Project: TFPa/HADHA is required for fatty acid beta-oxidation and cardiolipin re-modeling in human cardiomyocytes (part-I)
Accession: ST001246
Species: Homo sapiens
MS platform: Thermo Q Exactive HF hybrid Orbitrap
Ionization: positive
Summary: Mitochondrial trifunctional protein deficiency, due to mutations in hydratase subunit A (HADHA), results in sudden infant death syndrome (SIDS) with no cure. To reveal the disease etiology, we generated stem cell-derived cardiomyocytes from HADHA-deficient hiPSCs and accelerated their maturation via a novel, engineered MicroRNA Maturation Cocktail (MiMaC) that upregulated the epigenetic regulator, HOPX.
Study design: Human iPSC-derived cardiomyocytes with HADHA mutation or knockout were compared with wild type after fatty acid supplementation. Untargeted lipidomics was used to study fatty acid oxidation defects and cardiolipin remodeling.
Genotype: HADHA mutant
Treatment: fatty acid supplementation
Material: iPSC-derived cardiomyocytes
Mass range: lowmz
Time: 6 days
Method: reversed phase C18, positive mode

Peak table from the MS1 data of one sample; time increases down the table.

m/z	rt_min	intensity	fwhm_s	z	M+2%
284.910	9.23	1.0e5	3	-	-
125.986	9.23	6.4e4	16	-	-
243.019	9.23	5.5e4	5	-	-
130.132	9.23	5.2e4	8	-	-
368.270	9.23	1.7e5	7	-	-
139.048	9.23	1.6e5	2	-	-
1128.314	9.23	1.2e5	3	-	-
228.196	9.23	1.1e5	17	-	-
140.904	9.23	6.6e4	12	-	-
136.022	9.23	5.6e4	6	-	-
432.238	9.24	2.1e5	7	-	-
186.045	9.25	7.6e4	2	-	-
151.096	9.25	9.3e4	9	-	-
196.145	9.26	1.4e5	13	-	-
154.044	9.26	5.1e4	7	-	-
213.230	9.27	1.9e5	4	-	-
880.717	9.27	1.4e5	4	-	-
885.673	9.27	1.3e5	2	-	-
550.628	9.27	9.9e4	7	-	-
399.757	9.27	5.2e4	4	-	-
362.926	9.27	4.9e4	5	-	-
494.411	9.27	4.8e4	4	-	-
226.217	9.27	1.7e5	27	-	-
220.051	9.27	1.1e5	3	-	-
197.168	9.27	7.3e4	3	-	-
294.939	9.27	6.5e4	14	-	-
259.147	9.27	6.5e4	9	-	-
430.244	9.27	5.0e4	6	-	-
214.065	9.28	1.5e5	7	-	-
159.027	9.28	1.2e5	8	-	-
266.849	9.29	1.2e5	4	-	-
132.102	9.29	5.1e4	4	-	-
214.070	9.30	2.3e5	2	-	-
214.144	9.30	1.8e5	6	-	-
138.128	9.30	1.4e5	2	-	-
214.122	9.30	7.1e4	3	-	-
122.096	9.30	7.1e4	18	-	-
228.232	9.30	5.0e4	9	-	-
142.996	9.30	1.5e5	10	-	-
136.062	9.30	5.7e4	16	-	-
353.986	9.30	5.6e4	4	-	-
184.144	9.32	1.4e5	2	-	-
239.149	9.32	6.0e4	3	-	-
179.143	9.32	8.8e4	26	-	-
315.210	9.32	5.9e4	7	-	-
222.879	9.32	5.5e4	5	-	-
432.694	9.33	6.6e4	4	-	-
430.244	9.33	6.0e4	6	-	-
430.696	9.33	5.3e4	6	-	-
136.112	9.34	1.1e5	11	-	-
391.300	9.34	6.7e4	6	-	-
155.107	9.34	6.2e4	10	-	-
172.153	9.34	5.1e4	10	-	-
190.050	9.35	1.7e5	3	-	-
146.154	9.35	1.2e5	3	-	-
130.186	9.35	6.5e4	6	-	-
449.337	9.35	5.5e4	3	-	-
178.095	9.36	1.9e5	3	-	-
217.105	9.36	1.0e5	5	-	-
210.315	9.36	1.8e5	3	-	-
214.147	9.36	1.8e5	7	-	-
803.544	9.36	8.5e4	3	-	-
346.881	9.36	4.7e4	6	-	-
213.231	9.37	2.4e5	3	-	-
214.953	9.37	2.1e5	3	-	-
214.112	9.37	1.9e5	4	-	-
196.180	9.37	1.8e5	8	-	-
165.114	9.37	1.1e5	3	-	-
140.996	9.37	8.7e4	3	-	-
140.904	9.37	5.9e4	9	-	-
140.143	9.37	5.2e4	3	-	-
277.881	9.37	5.0e4	4	-	-
335.869	9.38	5.9e4	3	-	-
132.166	9.38	1.8e5	4	-	-
220.051	9.38	9.9e4	4	-	-
142.123	9.38	4.8e4	4	-	-
382.286	9.39	1.6e5	4	-	-
214.067	9.39	1.5e5	4	-	-
214.115	9.39	1.3e5	6	-	-
142.948	9.39	6.3e4	8	-	-
399.757	9.39	5.8e4	3	-	-
308.208	9.39	5.8e4	10	-	-
172.206	9.39	5.0e4	6	-	-
196.159	9.40	1.9e5	19	-	-
310.201	9.40	6.7e4	9	-	-
188.061	9.40	5.8e4	6	-	-
136.022	9.40	5.2e4	6	-	-
184.170	9.40	5.6e4	3	-	-
339.802	9.40	4.8e4	6	-	-
663.453	9.41	2.0e5	3	-	-
187.126	9.41	1.2e5	6	-	-
515.412	9.41	5.8e4	6	-	-
122.097	9.41	5.3e4	7	-	-
222.879	9.41	5.2e4	3	-	-
324.808	9.41	5.0e4	6	-	-
750.558	9.42	1.9e5	10	-	-
415.272	9.42	1.8e5	14	-	-
419.315	9.42	1.6e5	6	-	-
436.326	9.42	1.1e5	51	-	-
201.058	9.42	1.1e5	9	-	-
130.050	9.42	6.5e4	15	-	-
803.543	9.43	5.9e4	3	-	-
243.020	9.43	9.8e4	3	-	-
243.942	9.44	1.3e5	3	-	-
149.030	9.45	1.9e5	4	-	-
198.862	9.45	1.8e5	7	-	-
335.869	9.45	5.3e4	3	-	-
142.948	9.45	1.1e5	1	-	-
133.142	9.45	5.4e4	3	-	-
130.154	9.46	2.3e5	9	-	-
210.084	9.46	2.2e5	5	-	-
342.168	9.46	2.1e5	5	-	-
241.222	9.46	5.4e4	5	-	-
430.244	9.46	5.0e4	2	-	-
550.628	9.46	4.8e4	6	-	-
192.074	9.47	1.6e5	6	-	-
189.073	9.47	1.4e5	2	-	-
449.337	9.47	9.0e4	9	-	-
125.986	9.47	5.3e4	3	-	-
196.865	9.48	1.9e5	6	-	-
353.266	9.48	1.1e5	7	-	-
312.782	9.48	1.3e5	4	-	-
157.116	9.48	1.2e5	3	-	-
232.114	9.48	6.2e4	11	-	-
276.199	9.48	6.2e4	10	-	-
228.232	9.48	5.1e4	6	-	-
368.270	9.49	2.3e5	7	-	-
210.058	9.49	2.1e5	19	-	-
252.046	9.49	1.8e5	5	-	-
210.315	9.49	1.7e5	3	-	-
158.023	9.49	1.4e5	6	-	-
264.853	9.49	9.7e4	14	-	-
154.044	9.49	7.1e4	13	-	-
188.061	9.49	6.1e4	14	-	-
276.879	9.49	6.0e4	4	-	-
343.171	9.49	4.7e4	3	-	-
366.250	9.50	6.9e4	4	-	-
319.113	9.50	5.3e4	6	-	-
279.094	9.50	4.9e4	6	-	-
185.115	9.51	1.5e5	2	-	-
128.954	9.51	6.3e4	4	-	-
142.939	9.51	5.0e4	13	-	-
158.190	9.51	4.8e4	12	-	-
200.860	9.51	4.7e4	5	-	-
279.182	9.51	1.1e5	6	-	-
362.927	9.51	9.8e4	3	-	-
150.023	9.51	7.3e4	9	-	-
172.133	9.51	5.5e4	7	-	-
170.027	9.51	5.4e4	3	-	-
218.121	9.52	2.0e5	3	-	-
196.180	9.52	1.8e5	11	-	-
420.885	9.52	5.1e4	8	-	-
341.798	9.53	5.8e4	13	-	-
149.016	9.53	2.2e5	7	-	-
190.050	9.54	1.4e5	6	-	-
430.244	9.54	6.3e4	9	-	-
210.312	9.55	1.5e5	11	-	-
266.849	9.55	8.3e4	10	-	-
332.840	9.55	5.0e4	3	-	-
175.036	9.55	4.7e4	5	-	-
213.232	9.56	2.1e5	5	-	-
195.186	9.56	6.4e4	8	-	-
214.064	9.57	1.4e5	5	-	-
142.123	9.57	6.7e4	5	-	-
186.054	9.58	1.9e5	4	-	-
136.112	9.58	6.4e4	4	-	-
146.063	9.58	1.8e5	2	-	-
197.168	9.58	1.1e5	26	-	-
214.115	9.58	8.4e4	7	-	-
533.442	9.58	5.8e4	8	-	-
284.910	9.59	6.2e4	7	-	-
142.004	9.60	2.1e5	3	-	-
158.154	9.60	1.8e5	12	-	-
217.968	9.60	1.8e5	5	-	-
184.170	9.60	9.5e4	6	-	-
324.808	9.60	5.7e4	3	-	-
294.939	9.60	5.4e4	3	-	-
157.170	9.61	6.4e4	22	-	-
276.198	9.61	6.2e4	2	-	-
217.105	9.61	5.8e4	6	-	-
416.214	9.61	4.9e4	2	-	-
139.048	9.61	1.4e5	2	-	-
366.250	9.61	6.9e4	6	-	-
140.143	9.61	4.7e4	3	-	-
277.910	9.62	1.5e5	13	-	-
228.196	9.62	1.0e5	28	-	-
186.045	9.62	6.3e4	11	-	-
170.154	9.62	5.1e4	8	-	-
515.413	9.62	5.0e4	3	-	-
243.019	9.63	1.1e5	5	-	-
200.037	9.63	5.9e4	3	-	-
165.926	9.63	4.9e4	3	-	-
233.913	9.63	5.6e4	5	-	-
301.121	9.64	1.2e5	4	-	-
430.697	9.65	5.4e4	5	-	-
196.180	9.66	1.9e5	11	-	-
136.112	9.66	6.2e4	3	-	-
141.959	9.66	5.4e4	5	-	-
186.185	9.66	4.9e4	7	-	-
136.062	9.66	4.8e4	3	-	-
301.194	9.66	1.9e5	4	-	-
362.018	9.66	1.2e5	20	-	-
151.097	9.66	6.0e4	13	-	-
213.232	9.67	2.0e5	3	-	-
200.192	9.67	1.7e5	8	-	-
154.044	9.67	5.5e4	4	-	-
284.277	9.68	1.1e5	9	-	-
128.953	9.68	6.0e4	5	-	-
137.071	9.68	1.4e5	4	-	-
359.099	9.68	1.2e5	5	-	-
195.186	9.68	9.0e4	5	-	-
140.904	9.69	4.9e4	4	-	-
282.280	9.69	4.8e4	5	-	-
308.207	9.69	4.6e4	5	-	-
515.413	9.70	5.7e4	6	-	-
332.840	9.70	5.2e4	6	-	-
274.881	9.70	1.1e5	9	-	-
188.062	9.70	8.9e4	18	-	-
214.148	9.71	1.5e5	6	-	-
214.115	9.71	1.2e5	4	-	-
449.337	9.71	1.0e5	11	-	-
391.298	9.71	8.3e4	2	-	-
196.178	9.72	1.2e5	11	-	-
664.456	9.73	6.3e4	6	-	-
420.885	9.73	5.8e4	8	-	-
764.573	9.73	4.9e4	3	-	-
186.044	9.73	7.1e4	7	-	-
346.881	9.73	5.3e4	5	-	-
301.121	9.74	9.9e4	4	-	-
454.293	9.74	5.0e4	5	-	-
350.341	9.74	4.6e4	4	-	-
178.095	9.75	1.9e5	12	-	-
214.112	9.75	1.3e5	4	-	-
430.243	9.75	1.1e5	3	-	-
214.059	9.75	8.8e4	3	-	-
232.114	9.75	6.1e4	15	-	-
394.293	9.75	4.8e4	3	-	-
362.926	9.75	4.7e4	6	-	-
258.150	9.76	1.4e5	4	-	-
366.278	9.76	7.0e4	3	-	-
233.913	9.76	6.8e4	3	-	-
223.097	9.76	5.4e4	4	-	-
178.123	9.76	5.1e4	9	-	-
310.201	9.76	5.9e4	7	-	-
200.859	9.76	5.6e4	7	-	-
184.986	9.77	6.5e4	9	-	-
172.153	9.77	5.3e4	7	-	-
218.120	9.78	1.9e5	3	-	-
374.735	9.78	5.6e4	16	-	-
225.881	9.78	5.0e4	3	-	-
319.113	9.78	4.9e4	4	-	-
266.850	9.78	1.0e5	15	-	-
152.107	9.78	6.0e4	7	-	-
140.143	9.78	5.8e4	9	-	-
212.197	9.78	5.1e4	6	-	-
283.840	9.79	1.7e5	4	-	-
324.808	9.79	1.0e5	2	-	-
130.050	9.79	9.7e4	6	-	-
279.094	9.79	5.8e4	4	-	-
213.232	9.80	1.9e5	5	-	-
614.409	9.80	5.5e4	10	-	-
282.279	9.80	4.8e4	3	-	-
415.211	9.81	1.7e5	9	-	-
437.345	9.81	1.5e5	5	-	-
279.136	9.81	1.1e5	3	-	-
142.123	9.81	5.1e4	10	-	-
130.153	9.81	2.4e5	4	-	-
149.016	9.81	2.4e5	7	-	-
196.865	9.81	1.8e5	4	-	-
419.315	9.81	1.5e5	4	-	-
241.222	9.81	1.1e5	2	-	-
149.012	9.81	8.4e4	4	-	-
207.092	9.81	6.1e4	15	-	-
158.190	9.81	5.1e4	9	-	-
160.014	9.82	6.8e4	17	-	-
192.074	9.83	1.7e5	3	-	-
128.953	9.83	1.1e5	3	-	-
258.115	9.83	5.5e4	4	-	-
339.801	9.83	4.6e4	7	-	-
214.115	9.83	1.6e5	7	-	-
228.232	9.83	1.0e5	3	-	-
136.062	9.83	5.6e4	10	-	-
210.084	9.84	2.1e5	6	-	-
195.186	9.84	1.1e5	5	-	-
179.143	9.84	6.0e4	21	-	-
210.312	9.85	1.7e5	6	-	-
186.054	9.86	1.5e5	4	-	-
214.120	9.86	6.1e4	2	-	-
282.168	9.86	1.3e5	6	-	-
264.853	9.86	1.3e5	3	-	-
137.071	9.86	1.0e5	10	-	-
165.926	9.86	7.0e4	8	-	-
229.109	9.86	4.8e4	4	-	-
338.341	9.87	2.2e5	4	-	-
252.046	9.87	1.5e5	5	-	-
142.939	9.87	4.7e4	3	-	-
149.030	9.88	2.3e5	19	-	-
196.180	9.88	1.7e5	5	-	-
220.051	9.88	1.5e5	5	-	-
335.869	9.88	1.2e5	7	-	-
410.856	9.88	6.2e4	48	-	-
280.446	9.88	5.5e4	4	-	-
214.954	9.88	2.4e5	6	-	-
274.274	9.88	1.5e5	3	-	-
177.021	9.88	4.9e4	3	-	-
217.967	9.89	1.7e5	3	-	-
214.148	9.89	1.6e5	8	-	-
664.456	9.89	4.9e4	4	-	-
130.153	9.90	2.3e5	14	-	-
214.069	9.90	2.3e5	3	-	-
281.843	9.90	2.0e5	2	-	-
352.897	9.90	1.7e5	4	-	-
402.824	9.90	5.3e4	4	-	-
184.170	9.90	4.6e4	3	-	-
315.210	9.91	1.3e5	5	-	-
214.061	9.91	1.2e5	3	-	-
803.543	9.91	9.9e4	20	-	-
154.044	9.91	5.8e4	4	-	-
142.159	9.91	5.0e4	8	-	-
226.217	9.91	1.9e5	3	-	-
210.312	9.91	1.7e5	2	-	-
217.970	9.91	1.6e5	15	-	-
146.063	9.91	1.4e5	5	-	-
237.076	9.91	1.4e5	2	-	-
220.934	9.91	1.2e5	13	-	-
228.196	9.91	7.2e4	6	-	-
258.818	9.92	1.5e5	3	-	-
351.989	9.92	1.2e5	6	-	-
357.147	9.92	5.5e4	6	-	-
449.337	9.92	5.3e4	6	-	-
142.123	9.92	5.2e4	9	-	-
130.050	9.92	4.9e4	11	-	-
214.033	9.93	1.9e5	5	-	-
362.018	9.93	1.2e5	6	-	-
274.881	9.93	1.1e5	4	-	-
140.143	9.93	5.7e4	4	-	-
187.126	9.94	1.2e5	34	-	-
310.201	9.94	5.4e4	10	-	-
353.986	9.94	4.7e4	6	-	-
210.315	9.94	1.9e5	5	-	-
214.030	9.94	1.8e5	4	-	-
217.967	9.94	1.8e5	5	-	-
142.996	9.94	1.7e5	5	-	-
212.197	9.94	1.2e5	2	-	-
362.927	9.94	7.0e4	8	-	-
201.058	9.95	7.1e4	6	-	-
159.027	9.96	1.4e5	15	-	-
150.023	9.96	7.6e4	9	-	-
186.185	9.96	6.4e4	8	-	-
184.986	9.96	6.1e4	5	-	-
319.113	9.96	4.8e4	5	-	-
189.073	9.96	1.5e5	6	-	-
243.020	9.96	1.2e5	6	-	-
160.014	9.96	5.6e4	9	-	-
465.377	9.97	1.0e5	7	-	-
210.084	9.98	2.1e5	6	-	-
200.192	9.98	1.3e5	3	-	-
538.398	9.98	1.0e5	6	-	-
214.112	9.98	2.3e5	6	-	-
213.233	9.98	1.5e5	4	-	-
335.869	9.98	6.1e4	4	-	-
391.299	10.00	1.1e5	16	-	-
186.044	10.00	6.2e4	3	-	-
312.782	10.00	6.1e4	9	-	-
233.913	10.00	6.1e4	6	-	-
266.147	10.00	5.9e4	3	-	-
342.168	10.01	2.1e5	6	-	-
750.557	10.01	1.9e5	8	-	-
218.151	10.01	1.1e5	9	-	-
284.910	10.01	1.1e5	7	-	-
274.881	10.01	1.1e5	9	-	-
228.232	10.01	1.0e5	17	-	-
284.278	10.01	5.7e4	3	-	-
184.170	10.01	5.4e4	5	-	-
294.939	10.01	6.5e4	9	-	-
151.096	10.02	9.7e4	12	-	-
282.279	10.03	5.9e4	4	-	-
170.154	10.03	5.8e4	6	-	-
178.095	10.04	1.6e5	5	-	-
663.453	10.04	1.3e5	5	-	-
436.326	10.04	9.1e4	13	-	-
165.926	10.04	5.4e4	5	-	-
449.337	10.04	1.2e5	3	-	-
133.142	10.04	1.1e5	2	-	-
188.062	10.04	1.1e5	7	-	-
140.143	10.04	4.7e4	3	-	-
125.071	10.05	1.1e5	11	-	-
448.350	10.05	1.1e5	7	-	-
264.852	10.05	5.9e4	6	-	-
214.146	10.06	2.2e5	15	-	-
243.942	10.06	1.2e5	19	-	-
220.934	10.06	1.1e5	2	-	-
366.250	10.06	7.4e4	3	-	-
420.885	10.06	5.9e4	5	-	-
210.316	10.07	1.5e5	2	-	-
316.776	10.07	1.1e5	7	-	-
128.953	10.07	5.2e4	7	-	-
213.230	10.08	1.8e5	6	-	-
335.869	10.08	1.2e5	3	-	-
288.921	10.09	1.2e5	3	-	-
